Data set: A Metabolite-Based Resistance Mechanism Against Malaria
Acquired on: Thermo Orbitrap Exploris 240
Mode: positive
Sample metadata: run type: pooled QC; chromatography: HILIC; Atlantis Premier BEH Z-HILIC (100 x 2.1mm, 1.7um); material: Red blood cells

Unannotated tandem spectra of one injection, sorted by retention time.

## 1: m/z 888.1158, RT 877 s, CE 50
strong (>30%): 110.0715 147.5176 148.0302 160.3668 228.4245 801.3317

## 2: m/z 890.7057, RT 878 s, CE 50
strong (>30%): 467.1893 524.2451 553.3134 654.3542 655.3682 767.4404 768.4498 772.4227 820.4863 866.5030
medium (5-30%): 466.2791 497.2150 527.8000 538.2239 637.3321 726.3829 749.4489 772.9265

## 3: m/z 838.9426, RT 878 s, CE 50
strong (>30%): 110.0715 120.0810 129.1023 131.8670 138.8324 561.9720

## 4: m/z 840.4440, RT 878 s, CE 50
strong (>30%): 654.3716 767.4360

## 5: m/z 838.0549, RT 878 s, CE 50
strong (>30%): 110.0712 331.0466 347.6857 484.9766

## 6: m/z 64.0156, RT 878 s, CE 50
strong (>30%): 49.8715

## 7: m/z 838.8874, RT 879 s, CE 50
strong (>30%): 110.0715 120.0808 129.1025 139.1653

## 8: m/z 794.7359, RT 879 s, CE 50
strong (>30%): 94.1061 107.0451 370.8503

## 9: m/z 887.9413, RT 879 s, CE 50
strong (>30%): 110.0714 120.0800 169.8113 232.0472 296.0148 364.7906 615.9453 616.8744 669.9058 744.6586 867.8582

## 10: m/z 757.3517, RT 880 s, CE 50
strong (>30%): 524.2402 654.3619 678.0528 706.3994

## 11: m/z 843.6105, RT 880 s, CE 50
strong (>30%): 468.6938 533.7969 553.3121 580.1303 772.4221

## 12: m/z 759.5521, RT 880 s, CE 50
strong (>30%): 477.7118 567.0743

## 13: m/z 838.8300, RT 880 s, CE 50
strong (>30%): 95.9010 110.0715 120.0809 150.5038 182.5289

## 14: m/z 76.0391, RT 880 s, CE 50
strong (>30%): 44.6743 55.6241 72.5023 74.0305 76.0394

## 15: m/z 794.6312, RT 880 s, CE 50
strong (>30%): 101.0862 110.0712 186.5797 269.2827

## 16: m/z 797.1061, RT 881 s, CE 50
strong (>30%): 400.1649 553.3051 554.2917 636.8475 637.3384 654.3605 655.3660 693.3779 749.4388 750.4395 767.4421 792.6497
medium (5-30%): 441.1927 467.1897 476.2599 546.2582 768.4381 772.4401

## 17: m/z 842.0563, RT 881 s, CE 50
strong (>30%): 479.2645 553.3132 654.3594 697.6728 767.4496 772.9448 820.5026 837.1624

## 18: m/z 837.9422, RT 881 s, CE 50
strong (>30%): 92.2682 96.6102 110.0714 228.4335 347.4685 352.1737 729.8154

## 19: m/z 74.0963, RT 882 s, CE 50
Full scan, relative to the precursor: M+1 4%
strong (>30%): 74.0964
medium (5-30%): 46.0651

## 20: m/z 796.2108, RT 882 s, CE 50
strong (>30%): 486.8449 568.9522

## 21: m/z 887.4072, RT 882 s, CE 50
strong (>30%): 110.0714 129.1026 236.2557 264.8107 411.8939 503.6672 542.4550 839.6912

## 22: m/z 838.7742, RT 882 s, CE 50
strong (>30%): 110.0716 129.1030 235.9537 591.9103 606.9266 649.1520 664.3325 678.2450

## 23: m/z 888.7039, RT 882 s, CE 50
strong (>30%): 110.0714
medium (5-30%): 131.5094 144.2835 773.2068

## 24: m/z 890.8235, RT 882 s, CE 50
strong (>30%): 467.1893 497.2169 553.3103 654.3600 655.3580 749.4388 767.4383 768.4387 772.4224 772.9215 820.4858 866.5096
medium (5-30%): 400.1597 445.2053 466.2824 554.2850 637.3287 887.7728

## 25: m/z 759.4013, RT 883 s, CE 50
strong (>30%): 743.4313

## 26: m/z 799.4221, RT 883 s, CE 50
strong (>30%): 484.8252

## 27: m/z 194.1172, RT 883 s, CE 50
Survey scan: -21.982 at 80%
strong (>30%): 58.0652 135.0440 194.1181
medium (5-30%): 66.9071 107.0493

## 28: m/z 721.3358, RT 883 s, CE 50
strong (>30%): 721.6285 733.1755

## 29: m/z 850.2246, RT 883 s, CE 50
strong (>30%): 1732.8020 2482.9302

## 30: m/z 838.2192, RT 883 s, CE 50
strong (>30%): 94.9709 110.0712 129.1023 250.8380 363.3805 717.6434

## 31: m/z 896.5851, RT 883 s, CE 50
strong (>30%): 654.3681

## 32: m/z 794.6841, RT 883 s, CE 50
strong (>30%): 86.9539 90.9910 164.8397 240.1335 240.9560 261.2133 274.8943 433.8433 441.3050 445.7401 491.8130 545.5530 546.7736 561.7543 620.7570 649.2227 674.5225 734.2231

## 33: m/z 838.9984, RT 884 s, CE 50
strong (>30%): 110.0714 129.1021 228.4291 242.3191
medium (5-30%): 160.9147

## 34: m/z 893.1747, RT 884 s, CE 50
strong (>30%): 654.3661 655.1016 767.4314 820.5154

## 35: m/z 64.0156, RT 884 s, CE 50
strong (>30%): 40.1960 40.9324 41.6566 43.7106 44.0177 44.4982 47.5321 48.6872 50.6050 52.1420 52.8716 54.7105 55.3462 56.0117 56.5803 58.9458 59.5444 61.8215

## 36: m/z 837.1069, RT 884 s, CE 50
strong (>30%): 110.0717 422.7654
medium (5-30%): 99.8315

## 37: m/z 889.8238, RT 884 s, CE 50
strong (>30%): 449.5671 452.3705 749.4416 866.4606

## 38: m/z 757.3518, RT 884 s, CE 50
strong (>30%): 445.2090 654.3571 755.0153

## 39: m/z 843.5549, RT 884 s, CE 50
strong (>30%): 654.3649 767.4448

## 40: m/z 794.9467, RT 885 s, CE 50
strong (>30%): 96.1860 105.1978 108.1620 122.7623 225.9024 664.6692

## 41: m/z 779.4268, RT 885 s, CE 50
strong (>30%): 406.7882 415.2776 417.7195 418.7018 455.2075 474.1659 475.9377 525.8179 532.0775 545.1255 547.9985 550.8930 609.8308 614.5153 637.7169 677.3128 728.6785 733.4105

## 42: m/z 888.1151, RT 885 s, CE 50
strong (>30%): 749.4210

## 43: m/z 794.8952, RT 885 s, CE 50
strong (>30%): 86.0964 110.0714 133.1612 180.7972 246.9176 542.5635 769.5934

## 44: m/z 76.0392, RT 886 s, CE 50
strong (>30%): 41.8524 47.1457

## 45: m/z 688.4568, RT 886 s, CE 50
strong (>30%): 409.7506 584.6533 586.0817

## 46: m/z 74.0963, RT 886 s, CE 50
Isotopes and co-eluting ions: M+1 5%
strong (>30%): 74.0964
medium (5-30%): 46.0651

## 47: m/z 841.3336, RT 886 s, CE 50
strong (>30%): 467.1897 476.2599 553.3127 654.3578 655.3593 693.3857 767.4444 768.4457 772.9314 820.4844
medium (5-30%): 400.1656 466.2744 497.2144 538.2250 554.2912 637.3391 749.4513 798.4449

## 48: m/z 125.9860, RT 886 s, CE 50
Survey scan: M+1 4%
strong (>30%): 84.9597 99.9210 103.1857 108.0446

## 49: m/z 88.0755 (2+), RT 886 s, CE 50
strong (>30%): 43.0178 70.0651 88.0755
medium (5-30%): 53.7839 53.8242 79.6668 101.1065 102.0142 174.8620

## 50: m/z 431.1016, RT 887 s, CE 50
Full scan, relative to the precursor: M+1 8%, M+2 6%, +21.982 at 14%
strong (>30%): 84.0446 85.0396 121.1466 126.0337 130.0501 177.0323 231.0434

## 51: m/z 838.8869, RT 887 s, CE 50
strong (>30%): 110.0716 120.0813 129.1028 136.0761
medium (5-30%): 176.0279

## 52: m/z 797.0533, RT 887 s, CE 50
strong (>30%): 467.1893 553.3123 554.2885 654.3574 749.4487 767.4501 768.4444 795.4265
medium (5-30%): 476.2620 524.2510 621.3472 637.3309 656.3660 677.8689 720.8895 737.3822 764.4193 772.4308

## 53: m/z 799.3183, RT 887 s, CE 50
strong (>30%): 796.8484

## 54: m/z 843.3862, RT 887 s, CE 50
strong (>30%): 538.2278 654.3640

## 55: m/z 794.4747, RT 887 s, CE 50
strong (>30%): 110.0711 150.8470 162.8854 178.9039 192.8550 247.0572

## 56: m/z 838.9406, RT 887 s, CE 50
strong (>30%): 110.0716 120.0808 129.1022 218.8192 418.3855
medium (5-30%): 93.9846 160.1963 183.0087 205.1422 270.8816

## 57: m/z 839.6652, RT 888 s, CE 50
strong (>30%): 110.0716 120.0805 129.1029
medium (5-30%): 308.3030 593.9279

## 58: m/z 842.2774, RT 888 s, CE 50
strong (>30%): 607.9786 821.4615

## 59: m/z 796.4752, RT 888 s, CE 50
strong (>30%): 637.3293 654.3612 696.0753 749.4452 767.4521

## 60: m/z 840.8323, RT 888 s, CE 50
strong (>30%): 553.3055 654.3577 655.3666 656.3671 749.4364 767.4418 768.4507 772.4255 820.4876 835.7059
medium (5-30%): 405.2251 467.1900 538.2164 600.2997 661.3141 681.3672 728.4091

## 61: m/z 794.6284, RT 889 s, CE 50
strong (>30%): 92.3503 103.7258 110.0710 131.2039 164.9715 166.0617 176.6596

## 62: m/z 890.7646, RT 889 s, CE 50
strong (>30%): 467.1906 524.2480 553.3086 654.3528 655.3658 656.3685 767.4388 768.4466 795.4117 820.4834 866.5090 867.5000
medium (5-30%): 441.1912 656.8734 726.3768 772.4240 772.9263 842.4558

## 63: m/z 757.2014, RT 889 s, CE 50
strong (>30%): 654.3602 673.0798

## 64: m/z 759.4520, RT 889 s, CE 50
strong (>30%): 576.9763

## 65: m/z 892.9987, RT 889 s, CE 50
strong (>30%): 706.4645 767.4507

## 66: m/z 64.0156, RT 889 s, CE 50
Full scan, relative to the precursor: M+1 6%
strong (>30%): 40.7242 42.2763 42.4382 42.9812 43.0142 43.1986 44.8625 45.2078 45.2522 45.4741 47.7007 52.3964 53.9698 54.0171 54.5233 55.5170 57.1670 59.4061

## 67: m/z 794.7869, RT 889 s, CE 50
strong (>30%): 91.8410 94.0220 121.3980 135.4288 169.4077 205.4847 226.3658 269.1669 482.6254 727.6469

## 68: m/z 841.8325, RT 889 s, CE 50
strong (>30%): 524.2482 553.3112 554.2952 654.3565 655.3594 724.3815 750.4346 767.4482 768.4414 772.4285 795.4131 820.4856
medium (5-30%): 621.3498 637.3225 656.3610 772.9252 821.4741 831.4509

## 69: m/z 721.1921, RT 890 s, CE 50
strong (>30%): 666.7443

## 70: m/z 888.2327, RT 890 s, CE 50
strong (>30%): 110.0711 129.1027
medium (5-30%): 120.0805 477.8409

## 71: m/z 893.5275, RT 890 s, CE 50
strong (>30%): 408.8167 637.3336 654.3649 828.9432

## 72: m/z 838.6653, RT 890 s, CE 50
strong (>30%): 110.0715 130.1479 147.1358

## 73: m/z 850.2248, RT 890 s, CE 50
strong (>30%): 414.9139 439.0864 439.1918 472.1845 493.5074 526.7791 528.6215 542.6872 557.3439 633.7650 711.3384 734.4226 836.5211 843.1529

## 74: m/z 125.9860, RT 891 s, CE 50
strong (>30%): 49.0549 83.1053 84.9598 108.0447
